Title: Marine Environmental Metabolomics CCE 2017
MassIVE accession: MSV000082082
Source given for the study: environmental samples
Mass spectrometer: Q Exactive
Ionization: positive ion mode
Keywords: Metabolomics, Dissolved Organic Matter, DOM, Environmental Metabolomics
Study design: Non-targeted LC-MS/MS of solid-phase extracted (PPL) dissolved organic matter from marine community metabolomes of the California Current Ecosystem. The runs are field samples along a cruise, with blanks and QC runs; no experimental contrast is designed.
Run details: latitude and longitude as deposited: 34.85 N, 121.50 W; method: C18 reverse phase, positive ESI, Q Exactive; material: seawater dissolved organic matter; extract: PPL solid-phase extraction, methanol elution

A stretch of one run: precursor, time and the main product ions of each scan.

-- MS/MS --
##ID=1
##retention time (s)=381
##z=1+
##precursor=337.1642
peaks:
    95.0856 <14>
    107.0858 <15>
    109.0650 <15>
    119.0856 <17>
    121.1012 <12>
    123.0805 <13>
    133.1012 <17>
    135.0805 <16>
    143.0854 <14>
    145.1011 <19>
    147.1171 <14>
    157.1017 <18>
    159.1172 <21>
    161.0962 <13>
    171.1170 <18>
    173.0962 <14>
    173.1326 <14>
    175.1115 <16>
    185.1326 <19>
    187.1121 <14>
    203.1068 <14>
    203.1443 <13>
    213.1272 <19>
    217.1230 <17>
    227.1433 <22>
    231.1385 <31>
    245.1538 <34>
    255.1384 <25>
    259.1324 <22>
    273.1487 <50>
    277.1439 <14>
    291.1588 <35>
    301.1428 <38>
    301.1788 <12>
    319.1539 <69>
    337.1630 <100>

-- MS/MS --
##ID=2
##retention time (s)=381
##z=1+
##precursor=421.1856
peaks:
    93.0699 <12>
    95.0492 <13>
    95.0857 <13>
    107.0856 <18>
    109.0651 <15>
    119.0854 <15>
    121.1016 <13>
    123.0807 <15>
    133.1015 <13>
    145.1016 <13>
    151.0758 <13>
    157.1012 <18>
    171.1173 <12>
    183.1174 <11>
    187.1118 <13>
    215.1071 <13>
    227.1069 <11>
    227.1435 <11>
    255.1378 <12>
    269.1535 <17>
    283.1330 <12>
    297.1480 <18>
    311.1637 <22>
    315.1591 <12>
    329.1746 <12>
    339.1596 <31>
    343.1544 <12>
    357.1701 <28>
    357.2069 <14>
    367.1517 <14>
    375.1802 <20>
    385.1624 <30>
    385.2058 <15>
    403.1718 <36>
    403.2155 <13>
    421.1822 <100>

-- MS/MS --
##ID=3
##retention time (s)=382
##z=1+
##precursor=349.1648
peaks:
    95.0855 <12>
    109.0650 <12>
    119.0857 <14>
    131.0854 <12>
    133.1012 <12>
    145.1014 <14>
    157.1015 <16>
    159.0806 <12>
    159.1174 <15>
    161.0962 <12>
    171.1168 <16>
    173.0961 <14>
    173.1326 <11>
    183.1169 <12>
    185.1322 <11>
    197.1328 <16>
    199.1123 <11>
    203.1063 <11>
    211.1478 <11>
    215.1078 <11>
    225.1277 <15>
    229.1222 <13>
    239.1434 <18>
    243.1383 <25>
    257.1534 <26>
    267.1377 <17>
    271.1333 <12>
    285.1484 <45>
    285.1841 <13>
    289.1436 <12>
    303.1589 <35>
    313.1432 <22>
    313.1795 <17>
    331.1539 <57>
    331.1906 <21>
    349.1636 <100>

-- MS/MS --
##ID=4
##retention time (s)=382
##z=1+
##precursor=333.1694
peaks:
    93.0699 <9>
    95.0490 <10>
    105.0700 <10>
    107.0856 <15>
    112.0757 <10>
    119.0859 <9>
    121.1015 <11>
    131.0854 <9>
    133.1015 <10>
    145.1015 <12>
    157.1017 <12>
    159.1172 <12>
    161.0960 <9>
    163.0754 <9>
    169.1014 <9>
    171.1169 <14>
    173.0967 <9>
    185.1326 <12>
    189.0907 <10>
    197.1320 <11>
    199.1121 <9>
    209.1329 <10>
    213.1282 <12>
    227.1426 <13>
    241.1224 <10>
    241.1590 <13>
    245.1541 <10>
    269.1537 <31>
    273.1486 <11>
    287.1279 <10>
    287.1643 <28>
    297.1483 <16>
    315.1211 <12>
    315.1586 <45>
    315.1957 <9>
    333.1690 <100>

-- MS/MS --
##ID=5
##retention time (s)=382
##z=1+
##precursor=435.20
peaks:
    83.0493 <16>
    93.0699 <18>
    95.0492 <18>
    95.0855 <20>
    105.0701 <22>
    107.0858 <24>
    109.0649 <25>
    114.0914 <23>
    119.0855 <26>
    121.1012 <17>
    123.0808 <24>
    131.0859 <19>
    131.1182 <23>
    133.1014 <26>
    135.0807 <21>
    145.1012 <27>
    149.0969 <21>
    157.1016 <21>
    159.0808 <17>
    159.1172 <19>
    161.0957 <24>
    187.1115 <18>
    199.1117 <18>
    297.1485 <18>
    325.1798 <25>
    343.1906 <19>
    353.1755 <31>
    357.1700 <19>
    371.1860 <40>
    375.1816 <17>
    381.1693 <16>
    389.2019 <23>
    399.1794 <38>
    417.1489 <17>
    417.1950 <54>
    435.2034 <100>

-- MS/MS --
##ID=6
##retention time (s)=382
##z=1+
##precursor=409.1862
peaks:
    93.0699 <34>
    95.0492 <36>
    105.0701 <34>
    107.0857 <49>
    109.0648 <44>
    111.0441 <34>
    121.0650 <34>
    121.1013 <39>
    133.1013 <50>
    135.0804 <37>
    145.1017 <43>
    149.0965 <32>
    151.0757 <33>
    157.1012 <41>
    159.1171 <41>
    171.1173 <36>
    173.0967 <44>
    177.0910 <33>
    187.1118 <32>
    189.0911 <35>
    229.1226 <32>
    253.1588 <32>
    281.1528 <48>
    285.1480 <48>
    299.1637 <60>
    309.1478 <35>
    313.1428 <38>
    317.1746 <37>
    327.1589 <67>
    331.1546 <35>
    345.1703 <86>
    355.1523 <44>
    363.1810 <37>
    373.1648 <98>
    373.2034 <37>
    391.1746 <100>

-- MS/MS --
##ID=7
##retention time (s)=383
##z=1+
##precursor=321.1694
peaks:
    95.0855 <12>
    105.0698 <12>
    107.0856 <15>
    109.0647 <16>
    119.0855 <17>
    121.1015 <14>
    131.0857 <12>
    133.1009 <16>
    145.1012 <16>
    157.1015 <12>
    159.1170 <18>
    161.0960 <13>
    171.1168 <19>
    173.0965 <12>
    173.1330 <15>
    175.1121 <12>
    183.1168 <12>
    185.1331 <13>
    187.1117 <19>
    201.0905 <12>
    201.1280 <14>
    203.1067 <13>
    215.1431 <17>
    229.1223 <14>
    229.1588 <14>
    243.1373 <21>
    257.1252 <12>
    257.1539 <34>
    261.1483 <27>
    275.1288 <15>
    275.1642 <34>
    285.1483 <31>
    285.1841 <13>
    303.1248 <20>
    303.1589 <52>
    321.1687 <100>

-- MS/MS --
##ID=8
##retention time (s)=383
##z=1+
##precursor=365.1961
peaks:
    93.0699 <19>
    95.0857 <18>
    105.0701 <18>
    107.0856 <36>
    109.0648 <24>
    109.1013 <19>
    119.0854 <19>
    133.1011 <22>
    135.0806 <32>
    145.1013 <26>
    157.1013 <22>
    159.1168 <20>
    171.1170 <26>
    173.0958 <21>
    185.1328 <20>
    187.1119 <18>
    203.1068 <17>
    227.1426 <20>
    231.1384 <17>
    241.1222 <25>
    245.1536 <17>
    255.1380 <25>
    259.1320 <20>
    273.1487 <25>
    283.1326 <30>
    283.1684 <27>
    301.1431 <51>
    301.1791 <34>
    319.1540 <35>
    319.1903 <21>
    329.1382 <56>
    329.1749 <39>
    347.1485 <56>
    347.1859 <43>
    356.2151 <30>
    365.1944 <100>

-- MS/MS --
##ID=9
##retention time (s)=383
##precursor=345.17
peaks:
    81.0700 <5>
    83.0492 <4>
    93.0699 <4>
    95.0855 <5>
    105.0700 <4>
    107.0856 <4>
    109.0649 <4>
    119.0859 <7>
    131.0856 <4>
    143.0855 <5>
    157.1014 <6>
    159.0806 <5>
    161.1077 <5>
    169.1011 <5>
    171.1170 <6>
    173.0958 <6>
    183.1172 <5>
    187.1121 <4>
    209.1328 <5>
    211.1118 <5>
    211.1484 <6>
    239.1432 <6>
    243.1383 <4>
    253.1599 <6>
    257.1531 <5>
    271.1692 <5>
    281.1533 <11>
    285.1487 <7>
    287.1257 <5>
    299.1272 <5>
    299.1637 <19>
    309.1474 <7>
    327.1223 <6>
    327.1585 <18>
    327.1982 <6>
    345.1683 <100>

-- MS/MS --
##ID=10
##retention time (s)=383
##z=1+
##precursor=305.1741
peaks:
    93.0699 <16>
    95.0857 <16>
    99.0442 <16>
    109.0648 <24>
    119.0858 <20>
    121.0650 <16>
    133.1009 <16>
    135.0806 <24>
    143.0856 <17>
    145.1013 <24>
    147.0805 <22>
    157.1013 <23>
    159.0806 <23>
    159.1171 <26>
    161.0964 <19>
    171.1175 <22>
    173.1326 <19>
    185.1324 <25>
    187.1119 <23>
    199.1119 <41>
    199.1489 <17>
    201.1279 <18>
    213.1282 <17>
    215.1069 <26>
    227.1428 <24>
    229.1231 <16>
    241.1224 <18>
    241.1585 <26>
    243.1381 <79>
    245.1523 <25>
    259.1332 <26>
    259.1692 <39>
    269.1534 <26>
    287.1282 <28>
    287.1639 <72>
    305.1738 <100>

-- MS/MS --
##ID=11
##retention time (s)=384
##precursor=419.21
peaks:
    86.0965 <28>
    93.0698 <33>
    95.0492 <22>
    105.0699 <30>
    107.0857 <28>
    109.1013 <22>
    119.0856 <21>
    128.1069 <57>
    133.1013 <22>
    135.0805 <21>
    143.0858 <38>
    145.1009 <26>
    151.0753 <23>
    157.1012 <38>
    159.1170 <32>
    159.1493 <50>
    161.0962 <22>
    173.0962 <32>
    187.1116 <24>
    189.0908 <26>
    225.1278 <26>
    281.1524 <24>
    309.1483 <27>
    327.1586 <29>
    337.1797 <37>
    355.1545 <42>
    355.1911 <44>
    357.1681 <23>
    373.1632 <29>
    373.2025 <25>
    383.1489 <34>
    383.1905 <47>
    387.1419 <24>
    401.1499 <58>
    401.2035 <54>
    419.2105 <100>

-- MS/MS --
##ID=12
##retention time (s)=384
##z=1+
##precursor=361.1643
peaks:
    81.0701 <5>
    93.0700 <5>
    95.0856 <7>
    105.0699 <5>
    107.0855 <9>
    109.0648 <5>
    119.0858 <6>
    121.1012 <6>
    145.1010 <6>
    157.1015 <7>
    159.1170 <6>
    171.1168 <8>
    173.0963 <5>
    175.1118 <5>
    197.1325 <5>
    199.1117 <5>
    209.1330 <8>
    211.1123 <5>
    213.1276 <6>
    223.1488 <5>
    241.1228 <7>
    251.1439 <5>
    255.1382 <9>
    269.1534 <13>
    279.1381 <6>
    287.1624 <6>
    297.1481 <14>
    297.1833 <5>
    299.1628 <6>
    301.1429 <6>
    315.1585 <17>
    325.1432 <10>
    325.1795 <7>
    343.1537 <24>
    343.1918 <12>
    361.1630 <100>

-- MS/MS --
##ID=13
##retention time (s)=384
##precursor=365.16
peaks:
    81.0699 <23>
    95.0855 <24>
    105.0699 <25>
    107.0856 <42>
    109.0649 <24>
    119.0854 <33>
    121.1014 <24>
    133.1010 <28>
    135.0804 <39>
    145.1012 <25>
    157.1016 <29>
    159.1170 <31>
    161.0961 <24>
    171.1171 <31>
    183.1170 <23>
    185.1329 <23>
    199.1121 <26>
    213.1283 <24>
    217.1225 <29>
    241.1234 <25>
    241.1593 <27>
    255.1382 <32>
    259.1323 <28>
    273.1483 <28>
    283.1324 <28>
    283.1685 <38>
    301.1429 <55>
    301.1793 <51>
    319.1544 <43>
    319.1903 <23>
    329.1377 <52>
    329.1745 <53>
    347.1482 <72>
    347.1862 <59>
    356.2154 <23>
    365.1569 <100>

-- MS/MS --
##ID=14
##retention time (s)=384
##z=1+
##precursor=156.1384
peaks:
    97.1012 <36>
    114.1278 <100>
    156.1385 <38>

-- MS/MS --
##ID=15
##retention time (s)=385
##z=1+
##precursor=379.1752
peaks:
    93.0701 <12>
    95.0856 <13>
    105.0700 <13>
    107.0858 <15>
    109.0650 <12>
    119.0859 <15>
    121.1011 <12>
    123.0806 <13>
    133.1013 <13>
    135.0804 <11>
    145.1013 <18>
    147.0802 <12>
    157.1015 <15>
    159.1170 <14>
    171.1167 <15>
    173.0962 <14>
    175.1116 <14>
    187.1119 <12>
    201.1275 <12>
    203.1070 <12>
    227.1432 <12>
    241.1227 <14>
    255.1382 <17>
    269.1535 <26>
    271.1699 <12>
    273.1487 <17>
    287.1635 <18>
    297.1484 <30>
    301.1429 <13>
    315.1588 <46>
    319.1537 <14>
    333.1699 <29>
    343.1548 <34>
    361.1649 <51>
    361.2027 <11>
    379.1734 <100>

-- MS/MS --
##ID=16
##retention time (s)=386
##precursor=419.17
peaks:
    81.0705 <8>
    86.0964 <14>
    93.0704 <8>
    95.0859 <9>
    107.0857 <12>
    109.0653 <11>
    119.0859 <10>
    128.1069 <24>
    133.1011 <12>
    135.0811 <8>
    143.0861 <9>
    145.1021 <8>
    157.1021 <10>
    159.1494 <26>
    161.0968 <9>
    173.0965 <8>
    175.1127 <9>
    183.1174 <9>
    189.0920 <10>
    255.1390 <8>
    267.1382 <8>
    309.1490 <11>
    309.1860 <8>
    313.1436 <8>
    327.1597 <13>
    327.1972 <10>
    337.1807 <14>
    355.1525 <12>
    355.1924 <13>
    373.1614 <15>
    373.2027 <10>
    383.1854 <13>
    387.1431 <9>
    401.1599 <19>
    401.2020 <22>
    419.1696 <100>

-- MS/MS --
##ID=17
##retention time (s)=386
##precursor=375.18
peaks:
    83.0493 <8>
    93.0698 <8>
    95.0855 <8>
    105.0699 <11>
    107.0855 <12>
    109.0648 <9>
    119.0857 <10>
    121.1012 <8>
    131.0856 <8>
    133.1015 <9>
    145.1013 <10>
    149.0962 <11>
    157.1016 <8>
    161.0964 <9>
    171.1166 <12>
    197.1324 <8>
    239.1434 <8>
    251.1430 <8>
    255.1378 <9>
    269.1530 <11>
    283.1320 <8>
    283.1687 <12>
    293.1530 <11>
    311.1637 <20>
    311.2004 <11>
    313.1411 <8>
    313.1792 <8>
    315.1596 <8>
    329.1376 <9>
    329.1743 <16>
    339.1582 <13>
    339.1959 <9>
    357.1321 <15>
    357.1693 <29>
    357.2080 <12>
    375.1789 <100>

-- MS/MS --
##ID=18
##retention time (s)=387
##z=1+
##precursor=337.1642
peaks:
    81.0701 <14>
    93.0699 <15>
    95.0855 <17>
    107.0856 <19>
    119.0855 <16>
    121.1014 <17>
    133.1012 <17>
    145.1014 <19>
    157.1013 <19>
    159.1170 <16>
    161.0958 <19>
    171.0807 <14>
    171.1169 <20>
    173.1326 <15>
    177.0916 <14>
    185.1325 <19>
    189.0908 <20>
    189.1272 <14>
    191.1063 <16>
    199.1112 <14>
    203.1060 <16>
    213.1279 <22>
    217.1222 <15>
    227.1430 <24>
    231.1376 <24>
    245.1536 <33>
    255.1382 <23>
    259.1321 <19>
    273.1484 <53>
    277.1433 <16>
    291.1588 <35>
    301.1427 <34>
    301.1789 <16>
    319.1538 <66>
    319.1901 <17>
    337.1630 <100>

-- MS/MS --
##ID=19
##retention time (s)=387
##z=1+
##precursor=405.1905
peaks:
    93.0700 <9>
    95.0494 <6>
    105.0700 <7>
    107.0856 <7>
    109.0647 <10>
    119.0858 <9>
    121.1013 <7>
    131.0856 <8>
    133.1014 <7>
    135.0807 <7>
    145.1012 <8>
    157.1017 <10>
    159.1174 <8>
    161.0962 <7>
    171.1170 <9>
    183.1173 <6>
    195.1169 <7>
    197.1330 <6>
    225.1276 <6>
    267.1382 <7>
    281.1533 <9>
    297.1850 <6>
    309.1479 <7>
    313.1800 <9>
    323.1642 <14>
    323.2000 <6>
    327.1602 <6>
    341.1754 <17>
    345.1707 <6>
    359.1493 <6>
    359.1877 <13>
    369.1700 <14>
    369.2085 <6>
    387.1332 <9>
    387.1813 <28>
    405.1900 <100>

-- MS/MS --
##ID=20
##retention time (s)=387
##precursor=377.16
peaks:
    93.0700 <10>
    107.0856 <15>
    109.0648 <13>
    109.1014 <9>
    119.0857 <11>
    123.0807 <9>
    133.1012 <9>
    135.0805 <10>
    145.1010 <11>
    157.1016 <12>
    159.1174 <11>
    161.0968 <10>
    171.1168 <11>
    187.1122 <9>
    197.1324 <12>
    215.1068 <9>
    229.1225 <11>
    239.1431 <11>
    253.1214 <9>
    257.1538 <12>
    267.1379 <13>
    269.1537 <11>
    271.1329 <11>
    285.1481 <17>
    295.1322 <10>
    295.1686 <14>
    299.1272 <10>
    313.1425 <21>
    313.1796 <20>
    331.1541 <20>
    331.1904 <12>
    341.1383 <12>
    341.1752 <19>
    359.1485 <30>
    359.1861 <28>
    377.1575 <100>

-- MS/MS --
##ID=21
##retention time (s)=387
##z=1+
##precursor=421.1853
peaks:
    81.0699 <10>
    83.0491 <11>
    93.0701 <15>
    95.0853 <11>
    105.0698 <12>
    107.0853 <12>
    109.1010 <11>
    119.0855 <13>
    121.1014 <16>
    133.1015 <13>
    143.0853 <11>
    145.1008 <11>
    149.0959 <11>
    157.1009 <12>
    159.1167 <11>
    161.0955 <10>
    171.1168 <13>
    175.1113 <10>
    189.0904 <12>
    199.1108 <12>
    203.1062 <10>
    229.1218 <12>
    269.1522 <11>
    297.1476 <12>
    311.1624 <17>
    321.1471 <10>
    329.1743 <12>
    339.1588 <20>
    339.1946 <11>
    357.1687 <27>
    357.2066 <10>
    375.1793 <13>
    385.1600 <18>
    385.2074 <13>
    403.1729 <34>
    421.1812 <100>

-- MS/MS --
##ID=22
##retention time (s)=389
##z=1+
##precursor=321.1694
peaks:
    93.0700 <14>
    100.0756 <13>
    107.0855 <19>
    109.0649 <16>
    117.1024 <23>
    119.0854 <16>
    123.0806 <16>
    133.1013 <19>
    135.0805 <15>
    145.1013 <16>
    157.1013 <14>
    159.1172 <18>
    161.0964 <13>
    171.1168 <19>
    173.0964 <19>
    173.1327 <16>
    175.1120 <14>
    187.1118 <15>
    197.1322 <17>
    201.1271 <21>
    203.1072 <14>
    215.1076 <13>
    215.1432 <19>
    229.1222 <14>
    229.1582 <16>
    243.1382 <22>
    253.2274 <14>
    257.1170 <15>
    257.1536 <43>
    261.1488 <22>
    275.1281 <20>
    275.1641 <31>
    285.1484 <36>
    303.1223 <19>
    303.1588 <65>
    321.1687 <100>

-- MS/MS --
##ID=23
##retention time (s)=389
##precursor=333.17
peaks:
    93.0699 <11>
    95.0854 <12>
    105.0698 <13>
    107.0856 <14>
    109.0648 <12>
    119.0854 <10>
    121.1010 <10>
    131.0859 <13>
    133.1012 <11>
    135.0804 <10>
    143.0857 <10>
    145.1012 <16>
    157.1012 <16>
    159.0811 <10>
    159.1167 <13>
    171.1167 <15>
    173.0963 <11>
    185.0967 <10>
    185.1328 <14>
    209.1334 <10>
    213.1277 <14>
    223.1483 <10>
    227.1435 <16>
    241.1226 <10>
    241.1589 <17>
    255.1377 <15>
    259.1693 <11>
    269.1536 <28>
    273.1487 <14>
    287.1278 <10>
    287.1639 <32>
    297.1481 <21>
    315.1216 <17>
    315.1588 <49>
    315.1959 <14>
    333.1687 <100>

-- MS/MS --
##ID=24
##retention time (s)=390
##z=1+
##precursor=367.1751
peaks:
    95.0855 <32>
    107.0855 <39>
    109.0647 <31>
    109.1013 <34>
    119.0856 <38>
    121.1014 <30>
    123.0802 <30>
    133.1010 <34>
    143.0855 <29>
    145.1009 <37>
    157.1013 <31>
    161.0963 <35>
    171.1167 <33>
    173.0961 <51>
    187.1122 <35>
    197.1322 <29>
    201.1270 <32>
    225.1275 <39>
    229.1226 <39>
    243.1387 <61>
    253.1230 <43>
    257.1541 <50>
    261.1480 <29>
    271.1326 <73>
    285.1485 <65>
    289.1431 <44>
    299.1280 <57>
    303.1588 <98>
    313.1426 <33>
    317.1376 <39>
    321.1699 <49>
    331.1540 <77>
    331.1903 <28>
    335.1476 <36>
    349.1653 <87>
    367.1756 <100>

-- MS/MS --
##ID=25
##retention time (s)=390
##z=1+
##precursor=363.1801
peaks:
    95.0858 <11>
    105.0698 <10>
    119.0858 <18>
    123.0806 <11>
    145.1012 <13>
    157.1012 <17>
    159.1169 <13>
    171.1168 <19>
    173.0965 <14>
    173.1326 <11>
    183.1170 <14>
    185.1324 <12>
    187.1113 <11>
    199.1117 <13>
    211.1475 <10>
    213.1273 <11>
    215.1079 <15>
    217.1227 <12>
    225.1638 <12>
    229.1234 <10>
    239.1442 <11>
    243.1385 <14>
    253.1592 <17>
    257.1536 <19>
    261.1120 <11>
    271.1691 <24>
    281.1536 <17>
    285.1494 <18>
    299.1637 <40>
    303.1583 <13>
    317.1389 <12>
    317.1748 <35>
    327.1587 <29>
    345.1323 <14>
    345.1701 <50>
    363.1790 <100>

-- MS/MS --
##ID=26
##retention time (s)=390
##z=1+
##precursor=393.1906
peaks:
    81.0699 <16>
    105.0698 <14>
    107.0855 <22>
    109.0647 <20>
    119.0858 <17>
    121.1012 <14>
    123.0806 <16>
    133.1014 <16>
    135.0806 <15>
    145.1014 <17>
    149.0965 <13>
    157.1014 <22>
    159.1163 <15>
    161.0965 <17>
    171.1170 <21>
    173.0958 <16>
    197.1333 <16>
    199.1113 <16>
    213.1281 <15>
    241.1221 <17>
    255.1380 <19>
    269.1534 <17>
    283.1688 <22>
    287.1641 <19>
    297.1482 <14>
    301.1438 <14>
    301.1804 <13>
    311.1639 <29>
    315.1584 <18>
    329.1748 <43>
    347.1502 <16>
    347.1847 <19>
    357.1707 <30>
    375.1420 <22>
    375.1807 <46>
    393.1890 <100>

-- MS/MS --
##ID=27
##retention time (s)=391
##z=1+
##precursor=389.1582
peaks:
    81.0700 <4>
    93.0699 <4>
    95.0855 <6>
    105.0700 <5>
    107.0855 <7>
    119.0854 <5>
    121.1011 <4>
    123.0806 <5>
    133.1012 <5>
    145.1015 <4>
    147.0807 <5>
    157.1016 <6>
    159.1169 <4>
    169.1014 <4>
    171.1172 <5>
    173.0957 <4>
    187.1121 <4>
    195.1173 <4>
    199.1121 <4>
    211.1121 <4>
    227.1070 <4>
    283.1693 <5>
    297.1476 <6>
    297.1846 <4>
    307.1685 <4>
    311.1641 <4>
    325.1424 <7>
    325.1797 <10>
    329.1751 <4>
    343.1537 <7>
    343.1912 <6>
    353.1746 <8>
    353.2127 <4>
    371.1461 <7>
    371.1874 <13>
    389.1571 <100>

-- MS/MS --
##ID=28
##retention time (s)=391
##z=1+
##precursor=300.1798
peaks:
    83.0855 <2>
    85.0286 <4>
    95.0856 <8>
    97.0648 <13>
    107.0855 <8>
    111.0442 <3>
    111.0804 <5>
    113.0597 <9>
    113.0961 <27>
    121.1014 <2>
    123.0803 <6>
    125.0961 <5>
    129.0547 <4>
    135.1170 <3>
    137.0959 <4>
    139.0391 <3>
    147.0806 <2>
    153.0912 <4>
    153.1276 <2>
    155.1067 <97>
    163.1116 <5>
    165.0911 <4>
    177.1277 <4>
    179.1066 <4>
    181.0860 <21>
    181.1220 <10>
    189.0907 <3>
    195.1381 <3>
    205.1223 <6>
    207.1017 <9>
    219.1382 <4>
    223.1331 <37>
    225.1124 <25>
    247.1329 <7>
    265.1433 <37>
    283.1536 <100>

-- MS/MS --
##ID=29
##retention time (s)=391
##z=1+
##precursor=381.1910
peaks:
    95.0856 <32>
    107.0855 <35>
    109.0650 <42>
    119.0854 <38>
    121.1011 <37>
    135.0806 <32>
    145.1014 <37>
    147.1170 <32>
    149.0961 <29>
    157.1014 <40>
    159.1169 <36>
    161.0964 <31>
    171.1170 <34>
    173.0967 <43>
    175.1115 <41>
    185.1328 <30>
    189.0911 <31>
    199.1112 <31>
    215.1070 <39>
    217.1224 <39>
    255.1749 <36>
    257.1526 <40>
    261.1119 <38>
    271.1690 <50>
    273.1861 <39>
    285.1492 <30>
    299.1638 <84>
    303.1585 <36>
    317.1383 <33>
    317.1755 <100>
    327.1587 <31>
    335.1835 <33>
    345.1704 <80>
    363.1426 <39>
    363.1812 <99>
    381.1915 <75>

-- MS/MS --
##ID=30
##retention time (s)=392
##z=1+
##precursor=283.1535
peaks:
    83.0857 <13>
    93.0699 <16>
    95.0855 <16>
    97.0648 <15>
    107.0856 <49>
    111.0804 <25>
    113.0597 <52>
    119.0856 <17>
    121.1013 <18>
    123.0805 <22>
    125.0962 <43>
    129.0546 <19>
    135.1169 <14>
    137.0960 <17>
    139.0391 <18>
    145.1013 <14>
    147.0806 <17>
    153.0911 <23>
    155.1068 <25>
    159.1170 <17>
    161.0965 <14>
    163.1117 <28>
    165.0912 <19>
    177.1274 <21>
    181.0860 <100>
    181.1223 <37>
    189.0913 <13>
    205.1228 <33>
    207.1014 <27>
    219.1383 <28>
    223.1330 <86>
    225.1121 <42>
    247.1323 <23>
    265.1435 <63>
    265.1795 <14>
    283.1517 <31>

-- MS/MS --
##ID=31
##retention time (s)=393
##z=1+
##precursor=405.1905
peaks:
    81.0701 <7>
    93.0702 <10>
    95.0857 <8>
    105.0701 <8>
    107.0854 <11>
    109.0650 <9>
    119.0855 <7>
    121.1014 <8>
    133.1012 <9>
    135.0802 <9>
    145.1012 <11>
    157.1010 <10>
    159.1174 <12>
    169.1012 <8>
    171.1171 <8>
    173.1327 <8>
    197.1330 <7>
    199.1120 <9>
    203.1068 <8>
    239.1430 <7>
    243.1379 <7>
    281.1533 <9>
    295.1688 <12>
    299.1636 <7>
    313.1426 <7>
    313.1791 <10>
    323.1640 <13>
    341.1753 <17>
    343.1904 <8>
    359.1480 <7>
    359.1837 <9>
    369.1701 <17>
    369.2081 <7>
    387.1420 <10>
    387.1812 <31>
    405.1899 <100>

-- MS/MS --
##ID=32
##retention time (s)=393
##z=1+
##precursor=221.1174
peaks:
    83.0493 <13>
    85.0285 <37>
    105.0701 <3>
    119.0855 <4>
    133.1012 <6>
    137.0600 <4>
    137.0962 <25>
    146.0729 <3>
    147.1171 <2>
    157.1014 <2>
    161.0963 <100>
    163.0755 <15>
    165.0548 <54>
    175.1119 <6>
    179.1066 <3>
    203.1067 <52>
    221.1172 <21>

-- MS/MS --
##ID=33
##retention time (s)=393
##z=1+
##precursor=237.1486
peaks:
    81.0701 <3>
    83.0491 <2>
    93.0700 <4>
    99.0441 <3>
    105.0700 <3>
    107.0856 <5>
    109.0649 <4>
    119.0857 <4>
    121.0648 <6>
    121.1012 <3>
    123.0805 <2>
    131.0857 <5>
    133.1013 <5>
    135.0803 <6>
    135.1165 <3>
    137.0599 <5>
    139.0756 <3>
    145.1015 <3>
    149.0963 <4>
    151.0757 <3>
    159.1170 <23>
    161.0962 <3>
    163.0757 <7>
    163.1115 <3>
    173.0966 <3>
    173.1329 <4>
    177.0913 <3>
    177.1275 <9>
    181.0860 <14>
    191.1066 <5>
    191.1427 <4>
    193.0654 <3>
    201.1273 <3>
    219.1033 <3>
    219.1382 <12>
    237.1486 <100>

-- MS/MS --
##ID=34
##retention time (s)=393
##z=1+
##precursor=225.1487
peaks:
    95.0856 <3>
    105.0700 <3>
    107.0856 <3>
    119.0856 <3>
    121.1012 <100>
    123.0805 <3>
    149.0963 <7>
    161.1326 <12>
    179.1432 <8>
    207.1381 <34>
    225.1486 <16>

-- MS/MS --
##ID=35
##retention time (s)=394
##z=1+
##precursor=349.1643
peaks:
    81.0700 <10>
    107.0855 <13>
    109.1013 <9>
    119.0857 <13>
    131.0857 <9>
    133.1012 <13>
    135.0807 <10>
    145.1014 <13>
    147.0806 <10>
    157.1013 <15>
    159.1169 <11>
    171.1169 <16>
    183.1172 <10>
    185.1321 <10>
    187.1126 <12>
    197.1328 <15>
    199.1127 <9>
    201.1278 <10>
    211.1480 <12>
    215.1067 <10>
    225.1281 <12>
    229.1230 <12>
    239.1435 <13>
    243.1385 <16>
    257.1536 <20>
    267.1378 <11>
    271.1326 <10>
    285.1486 <34>
    285.1844 <13>
    289.1425 <12>
    303.1585 <29>
    313.1429 <24>
    313.1794 <14>
    331.1536 <37>
    331.1902 <25>
    349.1630 <100>

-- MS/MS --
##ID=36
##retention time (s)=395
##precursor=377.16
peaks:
    95.0856 <13>
    105.0701 <13>
    107.0856 <16>
    109.0648 <14>
    119.0857 <14>
    123.0806 <12>
    135.0804 <12>
    145.1013 <15>
    157.1013 <16>
    159.1169 <15>
    169.1014 <11>
    171.1167 <15>
    173.0968 <12>
    185.1318 <13>
    187.1118 <13>
    197.1321 <14>
    229.1227 <11>
    239.1431 <12>
    243.1377 <13>
    257.1546 <15>
    267.1376 <14>
    271.1345 <14>
    285.1488 <18>
    285.1842 <12>
    295.1692 <12>
    299.1638 <17>
    313.1427 <23>
    313.1794 <28>
    317.1750 <17>
    331.1539 <33>
    331.1912 <15>
    341.1383 <15>
    341.1757 <27>
    359.1488 <34>
    359.1862 <35>
    377.1569 <100>

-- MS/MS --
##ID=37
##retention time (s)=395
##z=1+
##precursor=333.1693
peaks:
    95.0857 <12>
    105.0700 <11>
    107.0855 <11>
    109.0648 <10>
    119.0857 <13>
    131.0853 <11>
    133.1012 <12>
    135.0801 <10>
    145.1014 <12>
    149.0962 <11>
    157.1010 <16>
    159.1169 <15>
    161.0962 <10>
    169.1011 <10>
    171.1168 <12>
    173.0965 <11>
    183.1168 <10>
    185.1326 <14>
    187.1121 <12>
    199.1120 <12>
    199.1484 <12>
    209.1331 <10>
    213.1273 <13>
    227.1435 <11>
    241.1223 <10>
    241.1586 <15>
    245.1527 <10>
    259.1312 <10>
    269.1534 <26>
    273.1485 <10>
    287.1641 <31>
    297.1483 <19>
    315.1208 <13>
    315.1586 <42>
    315.1956 <13>
    333.1683 <100>

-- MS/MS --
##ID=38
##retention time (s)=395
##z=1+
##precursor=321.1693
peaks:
    93.0700 <15>
    95.0855 <12>
    107.0857 <17>
    109.0648 <13>
    119.0857 <18>
    133.1014 <18>
    143.0857 <31>
    145.1013 <21>
    147.1169 <12>
    157.1012 <18>
    159.0807 <13>
    159.1168 <17>
    161.0962 <47>
    171.1171 <24>
    173.0962 <14>
    173.1329 <16>
    175.1120 <13>
    185.1324 <14>
    187.1120 <16>
    187.1479 <12>
    189.1273 <13>
    201.1279 <14>
    215.1074 <12>
    215.1431 <20>
    229.1229 <13>
    229.1587 <15>
    233.1174 <13>
    243.1379 <18>
    257.1538 <35>
    259.1691 <15>
    261.1481 <16>
    275.1641 <26>
    285.1484 <25>
    303.1221 <13>
    303.1587 <54>
    321.1687 <100>

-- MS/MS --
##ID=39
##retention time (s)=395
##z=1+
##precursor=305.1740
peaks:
    93.0700 <11>
    105.0700 <12>
    107.0857 <12>
    109.0650 <12>
    119.0857 <11>
    131.0856 <12>
    133.1012 <11>
    143.0856 <14>
    145.1015 <15>
    157.1014 <18>
    159.0807 <12>
    159.1170 <20>
    161.0963 <12>
    171.1172 <19>
    175.1123 <12>
    183.1172 <10>
    185.0966 <11>
    185.1329 <14>
    187.1120 <17>
    199.1480 <16>
    201.1273 <16>
    203.1060 <19>
    209.1328 <16>
    213.1280 <12>
    217.1225 <14>
    227.1434 <36>
    229.1228 <10>
    241.1591 <21>
    245.1537 <56>
    259.1346 <15>
    259.1688 <27>
    261.1468 <14>
    269.1534 <24>
    287.1287 <18>
    287.1638 <100>
    305.1742 <91>

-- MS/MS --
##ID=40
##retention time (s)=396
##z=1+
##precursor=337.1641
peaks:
    81.0703 <18>
    95.0491 <16>
    95.0856 <17>
    105.0703 <16>
    107.0858 <22>
    109.0650 <22>
    119.0859 <24>
    121.1014 <18>
    123.0805 <19>
    133.1012 <17>
    145.1013 <21>
    147.0802 <16>
    147.1172 <16>
    149.0963 <19>
    159.1171 <24>
    161.0962 <19>
    171.1169 <23>
    173.0963 <16>
    175.1117 <19>
    185.1329 <25>
    199.1493 <20>
    203.1064 <17>
    213.1284 <20>
    217.1233 <24>
    227.1434 <30>
    231.1382 <29>
    245.1542 <34>
    255.1377 <26>
    259.1331 <24>
    273.1487 <58>
    277.1439 <22>
    291.1592 <41>
    301.1430 <46>
    319.1540 <74>
    319.1907 <25>
    337.1632 <100>
